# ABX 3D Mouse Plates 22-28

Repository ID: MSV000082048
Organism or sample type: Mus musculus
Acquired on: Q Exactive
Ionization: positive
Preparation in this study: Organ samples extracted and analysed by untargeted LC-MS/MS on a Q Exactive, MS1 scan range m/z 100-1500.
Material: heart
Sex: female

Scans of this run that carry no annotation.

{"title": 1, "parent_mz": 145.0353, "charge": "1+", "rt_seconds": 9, "data": [[122.0194, 999], [121.9663, 400], [84.9600, 136], [126.9554, 97], [118.9677, 77], [62.9296, 66], [103.9554, 40], [97.0079, 40]]}

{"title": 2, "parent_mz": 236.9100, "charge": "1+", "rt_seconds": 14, "data": [[149.0114, 999], [176.0588, 375], [122.9246, 297], [162.0429, 217], [169.9866, 204], [195.0031, 195], [192.0905, 61], [150.0153, 56], [184.0132, 53], [133.0163, 49], [191.0337, 37], [209.0403, 34], [165.9989, 30], [85.0765, 21]]}

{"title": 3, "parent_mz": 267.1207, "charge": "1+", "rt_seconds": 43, "data": [[267.1203, 999], [192.9116, 165], [248.9010, 111], [244.8872, 100], [247.9120, 55], [153.0406, 49], [257.8775, 43]]}

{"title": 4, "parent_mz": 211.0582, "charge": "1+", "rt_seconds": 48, "data": [[193.9305, 999], [187.9168, 748], [188.9249, 619], [205.9277, 490], [170.9142, 352], [211.0586, 244], [84.9601, 62], [154.1479, 52], [196.8013, 49], [114.0799, 44], [86.9807, 44], [126.0639, 42], [69.9758, 38]]}

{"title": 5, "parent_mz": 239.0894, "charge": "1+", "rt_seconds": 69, "data": [[239.0890, 999], [172.9895, 303], [84.9601, 135]]}

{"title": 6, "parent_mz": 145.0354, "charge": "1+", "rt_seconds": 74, "data": [[122.0194, 999], [121.9663, 155], [84.9600, 137], [97.0078, 80], [126.9553, 65], [117.0701, 42], [118.9676, 22], [104.0089, 21]]}

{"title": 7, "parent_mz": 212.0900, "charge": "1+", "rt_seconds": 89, "data": [[212.0919, 999], [193.9306, 337], [156.0809, 279], [188.9246, 149], [170.9145, 62], [184.0762, 57], [77.0060, 35], [78.0206, 33]]}

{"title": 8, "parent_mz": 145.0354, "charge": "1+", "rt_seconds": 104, "data": [[122.0194, 999], [84.9600, 143], [121.9663, 118], [97.0077, 95], [126.9556, 37], [118.9675, 34]]}

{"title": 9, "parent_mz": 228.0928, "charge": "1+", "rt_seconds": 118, "data": [[228.0933, 999], [190.9145, 82], [60.0150, 67]]}

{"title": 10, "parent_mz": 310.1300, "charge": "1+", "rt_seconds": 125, "data": [[138.0222, 999], [120.0117, 45], [110.1100, 27]]}

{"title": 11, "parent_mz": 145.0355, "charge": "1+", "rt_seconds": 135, "data": [[122.0194, 999], [117.0700, 122], [84.9599, 99], [97.0079, 67], [121.9662, 60], [104.0089, 27], [145.0353, 26], [78.9973, 24], [115.0545, 23]]}

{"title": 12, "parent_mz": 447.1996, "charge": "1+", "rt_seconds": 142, "data": [[447.2008, 999], [70.0657, 116], [86.0965, 113], [110.0714, 61], [93.8852, 49], [391.0984, 49], [151.8126, 48]]}

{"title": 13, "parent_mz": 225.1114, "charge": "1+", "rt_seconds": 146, "data": [[225.1101, 999], [165.0547, 86], [57.0340, 60], [91.0543, 53], [160.0248, 44]]}

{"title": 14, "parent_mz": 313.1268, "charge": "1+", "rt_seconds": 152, "data": [[313.1254, 999], [295.1143, 215], [70.0656, 131], [231.1052, 84], [84.0807, 64], [155.0359, 62], [184.9177, 59], [193.0387, 56], [104.1068, 55]]}

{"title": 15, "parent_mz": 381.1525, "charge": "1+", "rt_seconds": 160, "data": [[381.1510, 999], [363.1406, 120], [279.1212, 64], [86.0967, 52], [70.0655, 42], [176.9365, 35], [355.7167, 31]]}

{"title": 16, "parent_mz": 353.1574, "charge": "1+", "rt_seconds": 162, "data": [[353.1583, 999], [335.1475, 149], [86.0965, 146], [321.1316, 82], [84.0808, 67], [120.0808, 49], [92.0308, 46], [129.1031, 46], [104.1066, 44], [184.0724, 40], [223.0236, 40]]}

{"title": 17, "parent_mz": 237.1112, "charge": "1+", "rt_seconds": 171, "data": [[237.1111, 999], [213.9225, 161], [149.0966, 142], [177.0919, 142], [163.0754, 136], [201.9236, 108], [131.0860, 101], [117.0699, 99], [135.0800, 99], [133.0653, 95], [84.9604, 92], [145.0655, 88], [105.0703, 87], [107.0494, 78], [149.0603, 74], [81.0335, 72], [219.1021, 71], [129.0701, 70]]}

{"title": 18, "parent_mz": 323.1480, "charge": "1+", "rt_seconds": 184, "data": [[323.1463, 999], [184.0734, 95], [305.1361, 83], [247.7459, 53], [137.8606, 47], [81.0337, 43], [74.1045, 40]]}

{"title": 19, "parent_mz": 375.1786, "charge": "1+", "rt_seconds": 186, "data": [[375.1790, 999], [261.0873, 353], [348.8870, 74], [129.1029, 66], [184.0731, 65], [161.8131, 57], [69.9031, 50], [56.0835, 46], [83.9513, 45]]}

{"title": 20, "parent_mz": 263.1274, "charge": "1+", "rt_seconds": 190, "data": [[263.1266, 999], [57.0341, 151], [245.1174, 148], [123.0441, 129], [81.0339, 120], [107.0495, 112], [93.0703, 107], [97.0652, 100], [143.0865, 96], [109.0652, 92], [121.0652, 88], [157.1020, 88], [105.0705, 88], [91.0547, 83], [117.0709, 81], [161.0611, 79], [147.0806, 76], [163.0760, 69]]}

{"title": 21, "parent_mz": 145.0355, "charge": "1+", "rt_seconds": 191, "data": [[122.0195, 999], [117.0701, 180], [84.9600, 97], [121.9665, 96], [97.0079, 65], [104.0089, 32], [115.0545, 29], [91.0544, 27], [118.0651, 24], [145.0356, 23], [62.9297, 22], [105.0700, 21], [123.0228, 21]]}

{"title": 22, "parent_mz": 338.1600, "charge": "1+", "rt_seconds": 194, "data": [[138.0223, 999], [306.1373, 124], [120.0121, 43], [338.1645, 40], [126.0220, 36], [95.0491, 31], [288.1263, 29], [86.0966, 28], [326.9646, 28], [180.0328, 27], [81.0703, 26], [227.7478, 25], [227.0737, 25], [159.0806, 24]]}

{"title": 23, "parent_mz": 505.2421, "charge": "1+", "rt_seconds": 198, "data": [[505.2454, 999], [184.0740, 137], [70.0657, 134], [129.1022, 115], [104.1073, 105], [86.0966, 97], [110.0717, 80], [66.0701, 67], [486.4811, 65], [312.8456, 60], [173.8588, 59], [84.0812, 58], [62.0499, 51], [67.0459, 49]]}

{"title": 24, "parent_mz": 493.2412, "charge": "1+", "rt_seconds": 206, "data": [[493.2411, 999], [86.0965, 166], [184.0736, 101], [464.2031, 65], [475.7024, 63], [104.1071, 61], [487.4643, 60], [176.9099, 57], [201.0448, 54], [70.0654, 51], [337.6624, 47]]}

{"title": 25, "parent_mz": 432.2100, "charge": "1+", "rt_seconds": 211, "data": [[432.2074, 999], [195.9033, 38], [128.8976, 37], [308.8333, 36], [108.8520, 35], [192.0297, 33], [197.0822, 32]]}

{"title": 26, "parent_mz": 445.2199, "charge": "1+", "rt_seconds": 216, "data": [[261.1103, 999], [195.9569, 881], [67.0640, 850], [95.0493, 841], [131.0500, 826], [52.0224, 701]]}

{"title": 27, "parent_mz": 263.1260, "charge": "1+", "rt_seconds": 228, "data": [[263.1255, 999], [209.0791, 59], [117.0697, 54], [81.0336, 52], [109.0649, 50], [107.0495, 48], [69.0704, 44], [207.1004, 43], [245.1541, 42], [91.0543, 38], [95.0492, 38], [131.0858, 37], [245.1172, 36], [129.0697, 34], [79.0548, 34], [231.1001, 33], [81.0702, 32], [161.0966, 30]]}

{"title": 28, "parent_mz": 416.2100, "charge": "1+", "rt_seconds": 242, "data": [[416.2134, 999], [107.0492, 56], [143.0857, 39], [163.0760, 35], [81.0704, 32], [232.2003, 32], [169.0671, 32], [181.0481, 30], [278.0217, 29]]}

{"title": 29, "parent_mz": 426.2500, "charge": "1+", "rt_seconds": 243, "data": [[426.2563, 999], [280.1013, 116], [129.0550, 107], [184.0728, 96], [341.1379, 89], [83.0495, 81], [91.0547, 78], [163.0771, 70], [168.0762, 69], [221.1224, 68], [211.9829, 61], [62.9673, 56]]}

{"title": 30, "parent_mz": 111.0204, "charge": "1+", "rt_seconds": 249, "data": [[88.0044, 999], [97.0097, 356], [89.0021, 248], [87.0042, 95], [98.0074, 81], [70.9582, 63], [70.9422, 62], [78.9992, 36], [55.0548, 29], [88.9685, 24], [88.9527, 23]]}
